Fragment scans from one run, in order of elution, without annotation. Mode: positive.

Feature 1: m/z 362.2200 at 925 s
97.0636	14
99.0564	16
101.0970	13
109.1147	3
111.1119	6
113.0569	16
132.1473	8
137.1397	3
139.1426	5
157.1386	10
159.1634	3
169.0576	3
181.1510	3
215.2419	5
231.1997	3
232.1417	5
243.1586	3
259.0791	7
260.1891	5
274.1455	3
281.1920	3
285.2108	7
287.0581	4
288.2022	3
295.3236	4
299.2998	7
300.2351	4
302.1090	8
304.3139	3
316.3082	2
317.2013	3
327.2962	14
334.3987	3
343.2730	8
344.3013	39
345.1887	100

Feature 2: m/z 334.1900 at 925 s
97.1264	34
101.0476	52
109.1413	27
111.0543	13
113.0547	30
115.0732	33
123.0519	11
125.1052	8
131.1389	6
141.1127	13
147.1396	5
149.0010	12
157.0626	31
167.1265	24
169.0900	29
171.1349	33
203.2472	7
204.1906	9
215.1705	38
220.1937	6
243.2033	13
246.1788	7
257.1208	9
259.1763	5
260.2380	7
271.0522	7
274.1150	19
289.2542	8
290.2698	6
292.0609	7
298.1942	13
299.2026	38
302.0953	6
307.2524	6
315.6625	6
317.2189	100

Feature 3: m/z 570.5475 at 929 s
135.1001	7
137.1389	5
149.1747	5
225.2051	45
271.3248	7
272.3163	100
311.3494	5
328.3905	18
496.5897	14
552.5099	4
553.4781	34

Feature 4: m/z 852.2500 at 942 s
223.1668	1
267.0203	2
281.0472	4
282.0884	2
283.0204	4
297.0792	2
299.0973	2
341.0445	2
343.1022	1
355.1127	18
356.0978	9
357.1085	14
371.1039	8
372.1302	4
373.1258	6
429.1168	5
430.1183	3
431.1173	5
445.1370	6
446.1781	5
447.1294	8
503.1234	5
504.1738	4
505.1377	8
519.1614	2
520.1508	2
521.1712	3
577.0635	2
578.1569	3
579.1570	8
595.2382	2
801.3635	2
814.7512	1
815.3598	2
815.9743	9
817.1909	100

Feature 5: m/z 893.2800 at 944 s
282.2283	12
353.2569	17
367.3172	19
449.1469	20
461.2469	26
515.4262	25
534.5291	12
582.4888	37
583.4177	16
594.7618	14
599.8539	19
605.3846	21
607.5775	49
635.5081	18
655.4305	15
689.8226	15
693.7943	15
710.7622	16
713.5488	14
725.3539	16
727.7652	17
747.7579	18
750.0558	14
775.5484	14
788.4795	19
792.6483	16
804.8597	15
808.6114	23
818.8952	13
825.9349	20
832.6738	33
833.6800	16
835.7559	18
859.6179	21
875.7758	100
876.9213	19

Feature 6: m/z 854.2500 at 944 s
140.8630	19
155.0117	19
184.0740	87
285.0089	22
355.0706	49
357.0676	100
359.0359	26
361.0279	24
377.7733	21
418.6889	22
423.2348	22
430.7282	26
490.4745	22
653.8954	24
661.4927	26
673.7679	21

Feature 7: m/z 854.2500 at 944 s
281.1043	2
283.0635	2
298.1457	2
299.0992	2
342.0754	2
355.0449	8
356.1075	7
357.0919	15
358.1235	6
359.1268	3
371.1462	3
372.2243	4
373.1378	8
374.1694	2
375.1380	2
430.1459	2
431.0853	5
432.3076	2
445.2322	2
446.1938	2
447.1332	8
448.1864	3
449.1912	4
505.1053	6
506.1273	3
507.1281	3
521.3113	2
579.3273	4
580.3551	3
581.1732	3
595.2769	2
597.2369	2
803.2747	2
817.5576	7
819.1284	100
819.8969	2

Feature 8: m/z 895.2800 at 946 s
184.0667	40
267.0454	18
283.0731	18
395.2535	25
399.4297	16
423.2858	28
445.3420	20
451.1151	34
457.4766	16
475.2926	24
517.3270	21
537.4394	23
570.2736	23
579.5342	21
605.4794	39
609.4642	21
613.6670	19
615.8130	25
635.5750	100
637.1387	25
653.5433	23
672.5253	24
691.3369	23
723.4058	23
733.4003	24
765.6171	31
807.6418	20
818.6275	19
835.6175	43
837.4810	22
851.9650	20
860.4069	30
865.4923	19
877.5214	92
880.9329	19
881.8608	86

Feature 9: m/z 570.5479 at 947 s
135.1468	9
137.1332	4
149.1494	5
225.2443	44
272.3305	100
328.3994	16
496.5901	14
513.2333	6
514.3624	33
553.4933	20

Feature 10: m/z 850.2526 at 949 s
122.1570	4
144.0728	4
149.0454	13
223.0639	17
225.0451	7
266.9990	14
281.0513	24
285.0101	28
299.0615	21
341.0177	24
355.0705	100
359.0299	22
359.9877	4
370.0648	4
415.0333	6
429.0905	9
441.1366	5
458.7477	5
494.6631	5
565.3779	4
575.1381	5
698.5378	4
698.6159	4
815.2809	5
821.5649	6

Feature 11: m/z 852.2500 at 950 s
223.2137	2
267.1187	2
281.0448	4
282.2115	2
283.1597	2
297.1241	2
299.1618	3
341.1581	3
355.1589	24
356.1777	9
357.1667	12
371.1330	7
372.1788	3
373.1642	6
429.1688	6
430.0981	6
431.1462	7
445.0938	9
446.1593	5
447.2269	11
464.0002	1
503.1782	5
504.2676	3
505.2388	7
519.1299	2
520.2977	2
521.2410	2
577.0068	3
578.0427	3
579.1480	7
594.4352	2
595.3293	2
814.5403	2
815.3292	6
816.4871	26
817.2947	100

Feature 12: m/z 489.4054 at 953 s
237.2228	2
265.1916	2
283.1557	3
300.0362	2
317.1107	11
321.0524	3
327.2783	2
328.3571	7
333.3629	2
343.2794	2
345.2932	3
347.2163	2
359.2465	7
361.3221	2
374.9885	5
377.1664	15
395.2408	2
401.0342	22
401.6730	2
405.7428	4
407.4106	2
412.4199	3
415.2295	3
425.4138	2
429.4023	14
431.4637	100
433.4903	2
441.3088	2
445.2888	2
447.4407	22
453.1037	6
454.3116	9
457.3451	2
471.3176	40
472.3716	29
480.8383	19

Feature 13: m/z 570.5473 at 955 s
121.0731	4
135.0840	6
149.1048	5
225.2056	45
254.2768	18
271.3140	6
272.2959	100
328.3471	16
496.5543	14
514.3937	6
553.4812	6

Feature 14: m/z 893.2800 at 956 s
361.1696	10
443.2740	9
493.4784	14
510.4167	12
533.5052	9
576.9216	18
613.0515	9
638.6406	8
665.7905	10
672.2881	8
675.7746	10
692.4556	12
696.8624	13
697.6860	100
698.5745	21
703.5266	10
705.5767	9
719.8155	8
721.6920	9
763.6639	28
789.7451	11
804.7532	10
805.8154	27
816.7864	15
817.7621	18
833.6476	31
834.6704	27
835.6275	40
841.0322	10
848.7747	19
849.6649	10
857.7225	21
866.9495	15
874.6211	17
875.7521	48
876.6672	17

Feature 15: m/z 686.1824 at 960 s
149.0451	3
207.0327	4
209.0119	1
223.0641	50
225.0435	14
266.9996	7
281.0517	38
285.0102	19
297.0831	5
299.0624	31
339.0401	1
341.0187	12
355.0709	100
359.0293	11
371.1017	5
373.0818	1
429.0896	14

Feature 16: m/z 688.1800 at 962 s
149.0450	4
184.0736	28
207.0334	4
223.0639	67
224.0639	17
225.0571	25
226.0437	4
227.0401	7
266.9991	8
268.0003	3
268.9962	5
281.0515	41
282.0518	17
283.0488	24
285.0102	21
286.0093	8
287.0071	12
297.0824	5
298.0842	2
299.0618	35
300.0624	15
301.0594	21
341.0163	8
342.0186	4
343.0158	11
355.0706	86
356.0712	50
357.0683	100
359.0295	7
360.0286	3
361.0261	9
371.1017	4
373.1035	3
429.0892	9
430.0909	6
431.0883	18

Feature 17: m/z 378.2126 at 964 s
95.0512	15
97.1273	45
99.0954	49
101.1223	36
109.0684	8
111.0926	21
113.1517	28
115.0696	57
123.0576	36
125.1130	10
129.1193	11
141.1469	29
142.1161	13
155.0569	12
157.0588	45
158.9150	9
195.1812	22
203.1515	9
231.0447	15
247.9903	34
264.1589	11
278.2947	9
287.1855	9
289.2997	9
290.2530	11
315.2196	14
317.8632	33
319.2565	13
320.2462	12
325.2652	8
332.1426	8
333.0779	8
342.3482	11
343.2458	21
360.2678	94
361.1700	100

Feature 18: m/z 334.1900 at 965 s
92.0817	17
97.0644	70
99.0439	85
101.0595	63
109.0649	27
113.0597	62
115.0754	49
131.0698	24
169.0856	47
184.9326	16
215.1277	100
235.7936	19
306.0692	19
316.1824	22

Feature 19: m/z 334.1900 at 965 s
99.1232	11
101.0695	17
109.0917	17
113.1480	17
115.1303	21
125.1618	7
131.1074	8
137.1257	3
143.1508	6
149.1219	18
155.1229	6
157.1798	21
167.0788	7
169.1545	21
171.1542	31
181.2148	5
185.2324	3
187.0935	8
203.2124	8
204.2332	9
211.2349	4
213.1106	4
215.1727	32
220.1968	5
241.2772	7
256.8830	4
267.2806	3
271.2320	5
274.2106	10
276.1559	3
277.0539	4
278.2480	3
299.2301	21
306.2656	5
316.2899	45
317.1735	100

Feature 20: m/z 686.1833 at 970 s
149.0456	3
207.0326	4
209.0118	1
223.0640	57
225.0435	18
266.9997	6
281.0515	48
285.0100	17
297.0827	6
299.0622	41
341.0182	12
355.0706	100
359.0290	10
371.1024	4
373.0804	1
429.0893	18

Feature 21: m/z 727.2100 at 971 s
121.8957	1
146.9821	100
184.0737	21
191.0414	1
201.0428	1
219.2023	2
290.3391	1
295.7343	2
316.7642	2
364.1936	1
387.4171	2
413.2079	2
423.2050	2
423.2472	1
439.2248	4
498.1053	2
521.4570	36
522.4606	15
543.4390	79
544.4409	28
549.6191	2
667.4315	43
668.4351	22
697.2570	1
702.2654	1

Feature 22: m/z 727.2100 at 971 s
184.1526	2
409.3603	1
521.5089	1
543.4416	11
544.5186	5
597.4318	2
666.5125	3
667.5023	100
668.5029	46
669.4745	1
708.6619	2
709.5759	4

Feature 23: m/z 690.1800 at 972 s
184.0738	37
207.0334	7
223.0638	47
224.0638	26
225.0594	51
226.0614	8
227.0390	17
275.1499	6
281.0517	31
282.0510	15
283.0485	51
284.0495	14
285.0086	8
287.0086	12
299.0618	24
300.0617	21
301.0594	39
302.0620	9
326.0680	5
330.0476	5
343.0156	11
350.7746	5
355.0716	39
356.0712	29
357.0689	100
358.0692	43
359.0659	43
360.0370	5
363.0280	9
373.1028	7
385.1807	6
430.0541	7
431.0872	15
433.0828	16
539.3152	7
546.8955	6

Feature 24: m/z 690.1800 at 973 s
184.0637	7
225.0502	3
266.1953	2
267.0309	2
292.3349	2
301.0438	2
355.1464	27
356.1151	27
357.0945	78
358.0508	37
359.0500	36
371.0233	30
372.1053	37
373.0742	100
374.0891	49
375.0735	62
376.4469	2
377.1828	3
431.1021	6
432.0591	2
433.1527	4
447.1946	2
449.0193	6
450.1253	3
560.3751	3
586.0492	3
589.7726	3
602.5646	3
604.5824	4
629.5112	3
645.3422	3
655.3975	3
671.4674	5
672.6140	28
673.4828	20
680.9846	4

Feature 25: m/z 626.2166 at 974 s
149.0449	5
207.0322	3
223.0639	36
225.0434	11
266.9993	9
268.9778	1
281.0515	26
285.0101	23
297.0820	5
299.0621	24
341.0184	20
355.0705	100
359.0289	15
371.1026	5
373.0815	1
429.0901	7

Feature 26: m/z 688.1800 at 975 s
133.0864	5
184.0737	100
197.2165	3
207.0310	6
223.0639	74
224.0645	19
225.0540	27
226.0422	7
227.0397	5
266.9997	4
281.0514	46
282.0522	17
283.0489	30
285.0095	18
286.0122	7
287.0069	8
297.0828	7
299.0619	39
300.0631	18
301.0595	25
341.0162	10
343.0157	6
355.0707	72
356.0718	42
357.0683	82
359.0298	8
360.0279	4
361.0250	6
374.2608	3
429.0908	7
430.0879	6
431.0890	12
482.1202	3
532.1104	3
557.4927	3
558.4009	3

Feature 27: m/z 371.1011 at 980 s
93.0699	1
104.1073	3
107.0860	1
109.1007	1
121.1010	1
162.9472	15
180.9579	10
184.0739	7
198.9672	1
222.0206	4
234.1246	2
239.1427	4
240.0313	21
242.1357	2
243.1306	8
252.1502	5
262.2534	23
263.2566	4
266.1479	1
266.9997	6
285.0103	13
331.7151	2
340.7190	1
352.2487	1
355.0706	10
355.2512	4
355.7535	2
356.2583	1
361.2520	100
361.7536	47
362.2548	9

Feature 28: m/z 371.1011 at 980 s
129.0190	2
147.1124	3
239.1865	1
241.1327	3
259.1587	8
271.1474	1
283.1769	1
311.2561	1
325.3192	2
340.8955	3
353.2458	6
355.0636	100
355.7214	5
362.3879	10

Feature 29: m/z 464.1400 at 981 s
107.1064	5
149.0456	23
151.0413	7
170.8310	7
266.2855	5
341.0147	16
342.0193	20
343.0165	100
344.2249	5
352.0802	5
359.0321	11
360.0301	13
361.0271	88
431.0873	39

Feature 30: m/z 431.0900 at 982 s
147.0662	10
148.0646	1
149.0453	48
150.0443	9
151.0419	13
165.0910	2
166.0950	2
167.0557	6
168.0556	1
169.0531	2
207.0325	1
225.0434	7
226.0436	3
227.0404	4
311.2953	21
312.2989	4
324.9873	2
325.9880	3
326.9847	9
341.0190	28
342.0191	48
343.0166	100
343.9965	1
344.9953	3
359.0296	24
360.0300	43
361.0273	95
361.2468	1
370.2577	2
431.0889	11

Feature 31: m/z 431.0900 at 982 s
165.1264	1
311.3178	8
312.3270	2
341.0357	25
342.0576	43
342.9967	100
343.6969	3
359.0091	4
360.0308	6
360.9753	17
413.2762	1

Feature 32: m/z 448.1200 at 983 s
99.0436	4
99.8581	4
102.0675	3
102.0727	4
147.0657	7
149.0448	30
150.0446	10
151.0425	9
151.0970	9
167.0558	6
176.8280	4
180.2054	4
249.0898	4
316.0767	4
326.9843	7
342.0170	22
343.0160	48
344.0166	100
360.0294	19
361.0267	40
362.0273	89
430.0954	4
432.0892	12

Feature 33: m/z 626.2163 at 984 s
112.0825	3
135.1480	2
149.0456	7
207.0328	4
220.8824	3
223.0638	34
225.0433	13
230.2623	2
237.0804	17
243.1169	3
267.0003	7
281.0518	24
283.2630	8
285.0103	24
299.0625	20
341.0181	17
355.0710	100
359.0303	17
361.7474	3
362.1129	3
371.1011	6
374.1068	3
429.0902	7
436.3333	3
472.3569	4
492.2875	3

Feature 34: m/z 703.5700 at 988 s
184.1053	100
185.0446	27
186.0633	10
483.3072	1
573.3840	1
645.5553	3
671.5217	3
684.6691	7
685.6463	12
686.5688	2
703.5640	6

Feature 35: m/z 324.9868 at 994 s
109.1274	4
121.1362	2
123.1627	16
137.1818	11
139.1566	5
149.1533	4
151.1692	3
153.1437	7
165.1242	4
178.1796	3
179.1600	7
181.1763	7
183.2154	6
187.1371	4
193.1404	7
195.1777	4
197.2463	5
207.1526	7
221.2465	6
223.1734	6
224.0592	4
225.1628	8
237.2715	12
241.2724	3
251.1728	12
253.1656	6
264.2036	5
265.2262	27
266.1240	4
267.2528	18
279.3383	23
283.1887	9
289.2748	12
290.2908	3
306.3761	17
307.2022	100

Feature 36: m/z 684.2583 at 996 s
102.0796	3
149.0454	8
154.8179	3
184.0737	100
185.0779	4
205.0143	3
207.0279	4
221.0830	10
223.0627	7
225.0457	4
237.0835	3
264.2156	3
267.0002	5
281.0510	10
283.2623	7
285.0096	15
299.0643	8
311.2950	4
341.0164	17
355.0707	64
359.0299	11
371.1110	3
390.2161	3
400.9822	5
495.5574	3
519.5756	3
560.5358	3
578.0114	3
595.9206	4

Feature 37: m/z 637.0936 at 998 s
147.0659	18
149.0452	74
167.0555	12
190.9918	1
221.0847	34
225.0434	4
239.0951	12
281.0516	16
285.0089	2
299.0625	12
326.9664	6
336.0608	1
341.0164	5
342.0975	1
344.9768	13
355.0702	3
359.0278	5
393.0836	1
400.9885	2
415.0377	15
441.4400	1
458.9776	1
460.9522	100
475.0027	16
478.9626	4
525.1850	1
532.9921	2
549.0238	6
581.2453	8

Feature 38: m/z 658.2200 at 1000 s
163.0610	6
165.0576	2
181.0719	1
237.0797	100
238.0804	30
239.0765	42
311.0986	5
312.0995	2
313.0959	4

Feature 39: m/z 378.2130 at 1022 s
99.0562	33
111.0454	17
115.0180	24
121.0994	6
123.1488	20
127.0424	5
131.0755	5
137.1670	7
139.1258	7
141.1517	16
153.1527	6
155.0843	5
157.0564	39
159.1219	5
171.2084	8
195.1884	5
214.8379	5
231.2239	6
234.1244	5
248.2646	25
251.2274	5
271.2231	7
287.1591	5
289.2913	9
297.2739	5
301.1539	5
311.3158	15
315.2292	9
318.1501	21
320.0841	6
332.3057	7
333.3160	9
343.1805	27
359.3804	16
360.3231	100
361.2781	90

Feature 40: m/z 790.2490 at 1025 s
147.0656	3
149.0453	16
167.0560	2
184.0737	32
207.0330	3
221.0853	5
223.0642	13
225.0436	11
237.0797	63
239.0940	2
266.9993	10
281.0516	35
285.0101	28
297.0830	2
299.0624	26
311.0985	4
324.9860	1
326.9645	2
341.0186	40
344.9762	3
355.0707	100
359.0291	33
371.1030	5
415.0377	10
429.0899	12

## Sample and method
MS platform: LTQ Velos ETD
Study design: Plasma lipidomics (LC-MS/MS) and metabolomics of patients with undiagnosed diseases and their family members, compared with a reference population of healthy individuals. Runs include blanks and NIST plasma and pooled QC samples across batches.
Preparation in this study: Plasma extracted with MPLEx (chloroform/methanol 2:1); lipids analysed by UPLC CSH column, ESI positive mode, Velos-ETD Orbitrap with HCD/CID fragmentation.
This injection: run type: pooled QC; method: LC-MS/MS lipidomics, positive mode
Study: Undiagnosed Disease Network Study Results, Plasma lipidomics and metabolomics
